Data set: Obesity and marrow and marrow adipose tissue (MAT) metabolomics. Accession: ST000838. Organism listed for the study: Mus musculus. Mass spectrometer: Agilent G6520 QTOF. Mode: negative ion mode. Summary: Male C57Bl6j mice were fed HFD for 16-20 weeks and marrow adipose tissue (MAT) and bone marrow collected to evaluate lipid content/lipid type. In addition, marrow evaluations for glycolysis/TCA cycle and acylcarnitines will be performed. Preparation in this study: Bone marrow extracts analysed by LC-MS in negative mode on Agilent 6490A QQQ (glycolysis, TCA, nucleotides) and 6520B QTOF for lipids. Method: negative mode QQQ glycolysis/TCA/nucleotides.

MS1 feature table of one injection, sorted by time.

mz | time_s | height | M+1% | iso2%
459.306 | 1213 | 8.7e2 | - | -
304.064 | 1214 | 1.2e3 | - | -
620.021 | 1214 | 7.7e2 | - | -
348.881 | 1216 | 1.1e3 | - | -
309.106 | 1216 | 1.0e3 | - | -
742.072 | 1216 | 8.6e2 | - | -
663.348 | 1217 | 1.1e3 | - | -
516.296 | 1217 | 9.3e2 | - | -
581.362 | 1217 | 9.1e2 | - | -
378.994 | 1217 | 8.9e2 | - | -
411.084 | 1217 | 7.9e2 | - | -
116.028 | 1218 | 9.6e2 | - | -
329.927 | 1219 | 1.1e3 | - | -
450.316 | 1219 | 8.0e2 | - | -
129.021 | 1219 | 7.3e2 | - | -
371.977 | 1219 | 6.9e2 | - | -
248.047 | 1220 | 1.1e3 | - | -
527.281 | 1220 | 9.1e2 | - | -
233.062 | 1220 | 8.8e2 | - | -
458.232 | 1220 | 8.5e2 | - | -
636.357 | 1220 | 8.0e2 | - | -
130.994 | 1220 | 7.8e2 | - | -
192.069 | 1220 | 6.8e2 | - | -
293.996 | 1221 | 8.4e2 | - | -
476.331 | 1221 | 7.4e2 | - | -
346.098 | 1221 | 7.2e2 | - | -
317.096 | 1222 | 1.0e3 | - | -
475.290 | 1222 | 9.2e2 | - | -
291.101 | 1222 | 7.1e2 | - | -
288.069 | 1223 | 1.2e3 | - | -
447.274 | 1223 | 9.3e2 | - | -
275.109 | 1224 | 8.0e2 | - | -
173.077 | 1224 | 6.9e2 | - | -
198.959 | 1225 | 1.3e3 | - | -
458.222 | 1225 | 6.9e2 | - | -
432.268 | 1226 | 8.5e2 | - | -
152.988 | 1227 | 1.1e3 | - | -
671.343 | 1227 | 1.1e3 | - | -
516.290 | 1227 | 9.4e2 | - | -
444.870 | 1227 | 6.8e2 | - | -
195.036 | 1227 | 6.7e2 | - | -
276.050 | 1228 | 8.3e2 | - | -
416.269 | 1228 | 7.2e2 | - | -
421.221 | 1229 | 7.4e2 | - | -
460.243 | 1230 | 9.2e2 | - | -
459.312 | 1230 | 8.0e2 | - | -
431.180 | 1230 | 7.2e2 | - | -
208.074 | 1230 | 6.8e2 | - | -
447.272 | 1231 | 1.0e3 | - | -
661.375 | 1231 | 1.0e3 | - | -
316.068 | 1232 | 1.1e3 | - | -
545.294 | 1232 | 8.3e2 | - | -
445.239 | 1233 | 9.8e2 | - | -
681.354 | 1234 | 8.0e2 | - | -
415.178 | 1234 | 7.5e2 | - | -
543.299 | 1234 | 6.9e2 | - | -
329.092 | 1235 | 1.1e3 | - | -
334.143 | 1235 | 7.5e2 | - | -
209.067 | 1236 | 1.1e3 | - | -
317.097 | 1236 | 1.0e3 | - | -
194.907 | 1236 | 9.8e2 | - | -
544.304 | 1236 | 9.8e2 | - | -
445.250 | 1236 | 9.6e2 | - | -
249.115 | 1236 | 9.6e2 | - | -
458.229 | 1236 | 8.6e2 | - | -
528.292 | 1236 | 7.7e2 | - | -
729.362 | 1236 | 7.5e2 | - | -
174.060 | 1236 | 7.3e2 | - | -
270.900 | 1237 | 9.5e2 | - | -
440.877 | 1237 | 8.3e2 | - | -
527.286 | 1237 | 8.2e2 | - | -
358.158 | 1237 | 7.9e2 | - | -
214.915 | 1237 | 7.3e2 | - | -
460.236 | 1238 | 9.6e2 | - | -
367.889 | 1238 | 7.4e2 | - | -
431.179 | 1238 | 7.4e2 | - | -
261.058 | 1239 | 1.1e3 | - | -
419.274 | 1239 | 7.6e2 | - | -
212.932 | 1240 | 1.3e3 | - | -
516.287 | 1240 | 9.0e2 | - | -
235.925 | 1240 | 8.8e2 | - | -
230.917 | 1240 | 7.1e2 | - | -
663.350 | 1241 | 9.5e2 | - | -
221.844 | 1241 | 7.8e2 | - | -
195.038 | 1241 | 7.1e2 | - | -
270.938 | 1242 | 8.7e2 | - | -
605.345 | 1242 | 7.1e2 | - | -
477.262 | 1243 | 1.3e3 | - | -
419.214 | 1243 | 1.1e3 | - | -
500.269 | 1243 | 8.1e2 | - | -
617.343 | 1243 | 6.7e2 | - | -
475.281 | 1244 | 1.0e3 | - | -
304.064 | 1244 | 9.3e2 | - | -
309.104 | 1245 | 1.1e3 | - | -
514.296 | 1245 | 9.8e2 | - | -
397.865 | 1245 | 9.5e2 | - | -
177.040 | 1245 | 7.1e2 | - | -
209.063 | 1246 | 8.8e2 | - | -
404.996 | 1246 | 8.1e2 | - | -
581.355 | 1247 | 7.4e2 | - | -
195.040 | 1247 | 6.7e2 | - | -
491.272 | 1248 | 1.2e3 | - | -
291.097 | 1248 | 8.6e2 | - | -
543.292 | 1248 | 7.2e2 | - | -
332.134 | 1248 | 6.9e2 | - | -
235.923 | 1249 | 8.8e2 | - | -
259.820 | 1249 | 8.5e2 | - | -
565.276 | 1249 | 8.5e2 | 42 | -
372.138 | 1249 | 8.2e2 | - | -
518.291 | 1249 | 6.6e2 | - | -
474.257 | 1250 | 1.2e3 | - | -
248.046 | 1250 | 1.1e3 | - | -
546.318 | 1250 | 1.0e3 | - | -
261.060 | 1250 | 1.0e3 | - | -
460.241 | 1250 | 8.7e2 | - | -
156.947 | 1251 | 1.1e3 | - | -
401.206 | 1251 | 7.2e2 | - | -
180.992 | 1251 | 6.9e2 | - | -
605.351 | 1251 | 6.7e2 | - | -
673.344 | 1252 | 1.2e3 | - | -
661.370 | 1252 | 9.0e2 | - | -
459.298 | 1252 | 7.5e2 | - | -
435.290 | 1253 | 9.8e2 | - | -
545.296 | 1254 | 7.8e2 | - | -
664.337 | 1254 | 6.8e2 | - | -
352.857 | 1255 | 9.0e2 | - | -
401.201 | 1255 | 8.1e2 | - | -
196.992 | 1255 | 7.6e2 | - | -
253.011 | 1256 | 9.5e2 | - | -
330.089 | 1256 | 6.7e2 | - | -
474.259 | 1258 | 1.1e3 | - | -
636.360 | 1258 | 8.2e2 | - | -
208.071 | 1258 | 7.8e2 | - | -
304.066 | 1259 | 1.1e3 | - | -
531.308 | 1259 | 1.1e3 | - | -
288.068 | 1259 | 9.6e2 | - | -
605.347 | 1259 | 8.9e2 | - | -
430.837 | 1259 | 7.5e2 | - | -
545.305 | 1259 | 7.3e2 | - | -
528.298 | 1259 | 6.6e2 | - | -
214.915 | 1260 | 8.2e2 | - | -
136.892 | 1260 | 8.1e2 | - | -
177.041 | 1260 | 7.6e2 | - | -
420.226 | 1260 | 7.2e2 | - | -
450.307 | 1260 | 6.8e2 | - | -
233.062 | 1261 | 1.1e3 | - | -
276.054 | 1261 | 1.1e3 | - | -
402.999 | 1262 | 1.2e3 | - | -
390.253 | 1262 | 9.6e2 | - | -
581.354 | 1262 | 8.7e2 | - | -
581.365 | 1263 | 1.0e3 | - | -
259.819 | 1263 | 9.0e2 | - | -
431.185 | 1263 | 7.0e2 | - | -
132.869 | 1264 | 7.4e2 | - | -
111.008 | 1264 | 7.2e2 | - | -
475.286 | 1265 | 9.9e2 | - | -
444.867 | 1265 | 7.3e2 | - | -
663.352 | 1266 | 1.0e3 | - | -
358.160 | 1266 | 8.9e2 | - | -
419.278 | 1266 | 7.6e2 | - | -
415.181 | 1266 | 7.0e2 | - | -
212.934 | 1267 | 1.2e3 | - | -
435.288 | 1267 | 1.0e3 | - | -
329.925 | 1267 | 9.8e2 | - | -
288.071 | 1267 | 9.5e2 | - | -
235.926 | 1267 | 8.4e2 | - | -
390.255 | 1268 | 1.2e3 | - | -
195.036 | 1268 | 7.0e2 | - | -
420.234 | 1268 | 6.7e2 | - | -
389.127 | 1269 | 8.6e2 | - | -
367.886 | 1269 | 8.6e2 | - | -
471.262 | 1270 | 1.0e3 | - | -
173.077 | 1270 | 8.0e2 | - | -
661.380 | 1270 | 7.9e2 | - | -
281.251 | 1270 | 7.8e2 | - | -
348.880 | 1271 | 1.2e3 | - | -
289.098 | 1271 | 8.8e2 | - | -
390.128 | 1271 | 8.5e2 | - | -
328.961 | 1271 | 7.4e2 | - | -
528.289 | 1271 | 7.0e2 | - | -
261.058 | 1274 | 1.0e3 | - | -
194.914 | 1274 | 8.1e2 | - | -
500.272 | 1274 | 6.9e2 | - | -
518.288 | 1274 | 6.8e2 | - | -
284.270 | 1275 | 1.3e3 | - | -
579.332 | 1275 | 1.0e3 | - | -
514.299 | 1275 | 7.7e2 | - | -
405.000 | 1275 | 7.0e2 | - | -
663.345 | 1277 | 9.8e2 | - | -
276.051 | 1278 | 1.1e3 | - | -
485.269 | 1278 | 1.1e3 | - | -
287.064 | 1278 | 7.5e2 | - | -
450.313 | 1278 | 7.2e2 | - | -
519.287 | 1278 | 6.8e2 | - | -
459.312 | 1279 | 7.4e2 | - | -
729.364 | 1279 | 7.3e2 | - | -
565.272 | 1279 | 6.9e2 | - | -
235.925 | 1280 | 1.1e3 | - | -
447.267 | 1280 | 1.0e3 | - | -
276.056 | 1280 | 1.0e3 | - | -
